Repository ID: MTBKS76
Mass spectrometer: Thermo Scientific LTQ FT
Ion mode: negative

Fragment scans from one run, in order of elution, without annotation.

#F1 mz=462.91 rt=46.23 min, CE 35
[219.00,8]
[221.00,4]
[372.00,3]
[403.77,10]
[404.80,100]
[405.77,13]

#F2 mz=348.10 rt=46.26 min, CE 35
[207.00,96]
[290.86,24]
[304.06,100]
[305.14,4]

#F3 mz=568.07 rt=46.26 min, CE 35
[207.04,16]
[218.93,4]
[304.07,15]
[347.92,73]
[484.29,4]
[500.71,4]
[520.99,7]
[525.15,100]

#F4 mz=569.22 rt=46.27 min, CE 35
[206.93,6]
[304.14,6]
[347.88,40]
[348.98,5]
[525.08,100]
[526.17,17]

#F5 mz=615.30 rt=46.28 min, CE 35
[411.16,7]
[555.20,48]
[556.12,12]
[567.75,22]
[568.86,5]
[570.24,3]
[573.20,100]
[574.31,20]
[597.19,15]
[613.03,3]

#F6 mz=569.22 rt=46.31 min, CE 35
[207.11,5]
[304.04,5]
[347.86,36]
[348.97,3]
[525.11,100]
[526.19,18]

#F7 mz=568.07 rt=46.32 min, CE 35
[207.08,15]
[304.02,16]
[347.88,91]
[499.04,4]
[520.88,8]
[521.94,3]
[525.13,100]

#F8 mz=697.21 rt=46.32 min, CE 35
[206.85,19]
[270.02,10]
[347.83,72]
[460.08,10]
[494.10,33]
[538.25,16]
[541.14,21]
[559.41,11]
[575.18,14]
[582.07,27]
[593.01,50]
[594.15,27]
[599.41,100]
[600.36,30]
[601.41,19]
[602.47,9]
[618.87,39]
[620.05,23]
[627.31,10]
[629.68,13]
[631.72,10]
[638.77,28]
[640.77,42]
[650.07,24]
[651.13,13]
[652.96,62]
[654.02,20]
[681.98,14]

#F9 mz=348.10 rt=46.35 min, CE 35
[206.96,100]
[208.02,4]
[290.94,26]
[304.04,98]

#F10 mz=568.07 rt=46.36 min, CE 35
[207.08,16]
[304.10,17]
[347.74,100]
[500.75,6]
[522.01,4]
[525.08,80]

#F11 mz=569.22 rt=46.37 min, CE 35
[207.04,8]
[304.07,8]
[347.79,50]
[348.91,7]
[432.86,3]
[525.09,100]
[526.19,16]

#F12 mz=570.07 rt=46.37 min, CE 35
[206.94,6]
[304.02,5]
[347.80,32]
[348.80,12]
[525.11,100]
[526.10,29]

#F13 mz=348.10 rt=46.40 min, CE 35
[206.98,100]
[208.01,4]
[290.88,27]
[304.07,97]
[305.07,5]

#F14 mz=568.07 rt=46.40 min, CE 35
[207.04,16]
[219.05,3]
[304.06,11]
[347.82,100]
[348.80,7]
[467.00,3]
[498.67,3]
[500.85,5]
[521.77,4]
[525.19,52]

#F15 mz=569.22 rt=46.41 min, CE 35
[207.02,12]
[304.04,11]
[347.82,64]
[348.86,12]
[349.92,3]
[467.18,5]
[521.82,3]
[525.03,100]
[526.20,13]

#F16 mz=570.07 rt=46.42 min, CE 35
[206.87,7]
[304.01,9]
[347.87,45]
[348.92,13]
[349.93,6]
[467.05,6]
[502.69,4]
[524.11,5]
[525.11,100]
[526.20,28]
[527.10,4]

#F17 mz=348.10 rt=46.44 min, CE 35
[206.99,95]
[290.90,23]
[303.93,100]
[305.09,4]

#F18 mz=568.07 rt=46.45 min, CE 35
[207.00,25]
[218.84,5]
[304.15,22]
[347.37,12]
[347.99,100]
[348.82,3]
[406.84,3]
[467.03,4]
[484.62,3]
[500.55,7]
[520.82,6]
[521.88,7]
[522.86,3]
[525.10,34]

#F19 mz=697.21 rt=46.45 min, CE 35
[207.03,27]
[304.04,31]
[347.93,100]
[416.13,13]
[494.20,15]
[515.25,21]
[538.05,48]
[560.88,12]
[575.12,16]
[581.95,21]
[593.09,87]
[593.95,22]
[599.24,69]
[600.41,54]
[601.37,25]
[607.90,17]
[618.96,61]
[620.04,41]
[624.24,12]
[628.85,13]
[637.93,13]
[638.82,12]
[640.41,52]
[649.80,23]
[650.76,23]
[651.61,17]
[653.07,87]
[653.90,22]

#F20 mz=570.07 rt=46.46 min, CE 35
[206.90,18]
[208.02,6]
[303.99,18]
[305.19,5]
[347.80,100]
[348.86,22]
[349.76,8]
[407.21,3]
[434.74,5]
[467.16,6]
[500.99,5]
[501.81,6]
[502.74,5]
[521.78,4]
[523.84,8]
[525.05,80]
[526.10,26]
[527.24,5]
[538.14,3]

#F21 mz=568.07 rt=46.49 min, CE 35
[206.92,18]
[219.03,4]
[304.12,20]
[347.85,100]
[348.87,4]
[467.03,6]
[521.87,6]
[525.26,12]

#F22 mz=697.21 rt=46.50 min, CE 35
[207.08,19]
[270.34,12]
[304.00,10]
[330.11,9]
[347.93,84]
[453.25,9]
[494.08,12]
[515.09,14]
[537.94,23]
[539.16,11]
[541.11,25]
[559.68,9]
[582.04,22]
[593.02,59]
[594.02,30]
[599.28,100]
[600.21,10]
[600.93,16]
[602.69,15]
[618.97,37]
[629.95,9]
[639.64,10]
[640.57,40]
[649.01,27]
[650.91,27]
[651.67,24]
[652.96,48]
[653.85,9]

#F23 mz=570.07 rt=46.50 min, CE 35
[207.10,20]
[208.03,4]
[218.99,3]
[304.06,9]
[305.01,4]
[347.91,100]
[348.92,32]
[349.92,7]
[407.10,7]
[409.20,6]
[467.14,15]
[469.17,3]
[500.81,4]
[502.59,6]
[521.83,3]
[524.08,10]
[525.19,37]
[526.24,13]
[538.10,3]

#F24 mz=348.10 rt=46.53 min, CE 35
[206.98,100]
[208.08,5]
[290.97,24]
[304.02,100]
[305.08,6]

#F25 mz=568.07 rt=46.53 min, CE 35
[207.09,17]
[218.88,6]
[304.07,24]
[347.84,100]
[407.10,4]
[467.09,6]
[498.78,5]
[520.76,3]
[525.10,5]
[527.69,4]

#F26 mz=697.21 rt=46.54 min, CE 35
[207.09,23]
[269.90,10]
[283.77,9]
[287.18,9]
[304.03,18]
[347.89,68]
[451.95,7]
[493.97,7]
[537.83,16]
[538.78,12]
[561.60,7]
[593.12,39]
[593.96,18]
[599.39,100]
[600.23,22]
[601.27,22]
[602.56,12]
[618.95,26]
[619.98,19]
[623.70,7]
[628.92,9]
[638.69,11]
[640.86,13]
[650.21,9]
[651.17,12]
[652.96,59]
[663.26,15]
[679.42,8]

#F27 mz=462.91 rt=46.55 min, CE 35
[218.94,5]
[394.89,5]
[403.79,7]
[404.83,100]
[405.90,15]
[415.84,3]

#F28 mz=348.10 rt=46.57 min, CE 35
[207.03,100]
[290.82,27]
[303.98,100]
[304.95,4]

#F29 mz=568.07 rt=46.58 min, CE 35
[207.05,23]
[218.92,4]
[304.09,13]
[324.87,3]
[347.91,100]
[348.91,3]
[407.15,5]
[467.13,11]
[500.93,8]
[508.89,4]
[521.58,7]
[522.76,5]

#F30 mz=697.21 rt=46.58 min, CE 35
[206.98,41]
[304.13,28]
[347.85,77]
[348.62,20]
[454.07,9]
[460.08,13]
[493.99,12]
[537.94,51]
[539.11,10]
[560.52,25]
[561.55,9]
[581.84,16]
[593.05,81]
[593.98,27]
[599.40,100]
[600.22,24]
[615.95,9]
[619.11,73]
[620.20,13]
[629.86,17]
[638.70,28]
[639.76,9]
[640.72,33]
[651.64,22]
[652.89,45]
[653.83,18]
[655.80,12]
[664.88,11]

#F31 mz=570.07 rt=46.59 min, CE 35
[207.05,21]
[208.09,5]
[209.01,5]
[220.96,5]
[304.12,8]
[347.84,100]
[348.92,29]
[349.98,14]
[409.22,20]
[418.99,4]
[427.26,13]
[432.79,3]
[467.12,6]
[500.53,8]
[502.07,4]
[523.10,4]
[523.83,6]
[525.24,12]
[527.16,5]

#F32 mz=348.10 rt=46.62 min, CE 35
[207.00,97]
[207.98,3]
[290.83,24]
[303.97,100]
[305.10,5]

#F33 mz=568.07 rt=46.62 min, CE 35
[207.01,19]
[218.92,5]
[304.04,12]
[322.85,3]
[347.75,100]
[348.84,3]
[407.15,7]
[432.52,3]
[466.96,3]
[499.47,4]
[500.85,4]
[521.98,6]

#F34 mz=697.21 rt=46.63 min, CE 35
[207.06,25]
[270.26,13]
[304.12,38]
[339.36,12]
[347.82,97]
[348.79,15]
[434.83,13]
[452.22,19]
[503.85,15]
[519.86,14]
[537.57,24]
[538.19,33]
[560.61,13]
[592.97,100]
[593.97,13]
[599.50,91]
[600.48,63]
[601.49,21]
[619.21,61]
[628.60,18]
[629.65,13]
[638.79,42]
[640.69,54]
[649.55,34]
[651.60,24]
[652.99,59]
[654.07,16]
[663.03,12]

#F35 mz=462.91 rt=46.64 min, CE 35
[219.93,3]
[220.92,5]
[404.72,100]
[405.89,16]

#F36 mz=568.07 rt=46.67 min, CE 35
[207.06,22]
[218.88,3]
[304.18,22]
[347.93,100]
[348.96,5]
[498.45,3]
[510.97,4]
[520.96,3]

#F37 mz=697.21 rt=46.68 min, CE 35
[206.97,18]
[232.95,10]
[304.29,8]
[347.95,100]
[464.99,10]
[492.01,10]
[537.94,59]
[539.25,18]
[540.97,22]
[576.01,12]
[593.10,91]
[594.09,15]
[599.35,68]
[600.19,31]
[619.07,54]
[619.98,10]
[627.95,11]
[628.92,9]
[636.93,14]
[638.65,22]
[640.70,35]
[648.73,8]
[649.55,15]
[650.63,17]
[651.33,12]
[653.12,34]
[654.01,13]
[662.89,13]

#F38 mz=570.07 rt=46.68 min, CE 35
[207.07,21]
[207.98,12]
[220.96,7]
[304.02,17]
[305.14,5]
[347.83,100]
[348.90,43]
[349.92,7]
[407.14,4]
[409.17,24]
[427.24,14]
[434.61,6]
[469.22,7]
[500.69,4]
[502.67,6]
[510.89,8]
[523.82,13]
[525.19,12]
[527.15,11]

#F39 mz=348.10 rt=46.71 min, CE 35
[206.97,100]
[207.96,3]
[290.93,23]
[304.03,95]
[305.18,6]

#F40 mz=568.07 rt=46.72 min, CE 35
[207.09,19]
[218.93,4]
[304.04,21]
[347.81,100]
[348.87,3]
[432.81,4]
[498.40,3]
[499.35,3]
[500.59,7]
[521.40,5]

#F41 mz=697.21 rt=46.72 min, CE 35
[206.87,29]
[287.08,9]
[304.19,28]
[347.96,100]
[381.17,10]
[445.37,12]
[459.98,19]
[492.39,9]
[494.05,26]
[503.80,9]
[538.04,46]
[538.94,30]
[540.87,17]
[555.90,9]
[582.23,26]
[592.96,57]
[593.82,27]
[599.36,53]
[600.31,12]
[601.32,13]
[618.96,54]
[628.83,11]
[639.02,23]
[640.72,54]
[649.83,13]
[652.94,49]
[654.01,15]
[669.58,10]

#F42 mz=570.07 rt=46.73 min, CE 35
[207.07,27]
[208.05,5]
[304.15,18]
[305.03,3]
[347.83,100]
[349.00,31]
[349.91,6]
[409.19,17]
[427.23,5]
[500.67,6]
[501.95,4]
[502.88,3]
[503.54,3]
[525.16,9]
[526.07,4]
[527.18,9]

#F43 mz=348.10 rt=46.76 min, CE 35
[206.97,100]
[290.87,24]
[304.03,96]
[305.04,5]

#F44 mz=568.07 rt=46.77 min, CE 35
[207.12,19]
[304.16,20]
[347.89,100]
[348.93,6]
[432.72,4]
[498.41,6]
[508.98,4]
[521.75,8]

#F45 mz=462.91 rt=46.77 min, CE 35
[161.01,5]
[218.89,6]
[394.75,5]
[403.70,10]
[404.77,100]
[405.90,14]
[415.87,4]

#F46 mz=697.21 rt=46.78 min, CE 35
[207.11,15]
[304.01,40]
[347.64,84]
[348.42,9]
[416.11,8]
[494.12,11]
[538.13,41]
[541.15,21]
[558.62,8]
[560.46,12]
[574.88,11]
[583.12,8]
[593.01,88]
[593.98,20]
[599.39,100]
[600.35,34]
[601.48,35]
[618.86,50]
[619.87,22]
[632.05,8]
[638.80,27]
[640.31,23]
[648.83,10]
[649.85,18]
[651.08,11]
[651.91,8]
[653.09,30]
[654.00,11]

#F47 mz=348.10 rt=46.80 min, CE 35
[206.99,96]
[208.10,3]
[290.88,26]
[303.97,100]
[305.10,6]

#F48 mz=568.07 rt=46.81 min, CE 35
[207.05,23]
[304.04,12]
[347.89,100]
[500.77,4]

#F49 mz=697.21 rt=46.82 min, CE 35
[206.93,22]
[304.20,19]
[347.76,70]
[369.36,14]
[467.18,11]
[487.48,10]
[494.92,20]
[504.21,9]
[537.70,29]
[538.36,10]
[582.03,19]
[593.12,57]
[594.13,27]
[599.37,100]
[600.29,21]
[601.29,26]
[618.93,43]
[619.76,40]
[627.21,18]
[638.55,9]
[639.85,12]
[640.80,51]
[649.63,13]
[650.52,28]
[651.53,15]
[653.07,88]
[654.19,14]
[677.65,15]

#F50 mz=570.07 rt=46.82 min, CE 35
[207.04,15]
[304.12,15]
[305.00,5]
[347.80,100]
[348.97,34]
[350.00,8]
[409.03,5]
[432.77,6]
[467.36,5]
[500.85,7]
[502.62,9]
[510.68,5]
[522.75,7]
[523.78,10]
[525.04,17]
[525.97,4]
[527.11,4]

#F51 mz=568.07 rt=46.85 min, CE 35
[207.11,16]
[219.00,4]
[304.08,16]
[347.85,100]
[498.73,3]
[500.95,5]
[521.76,6]
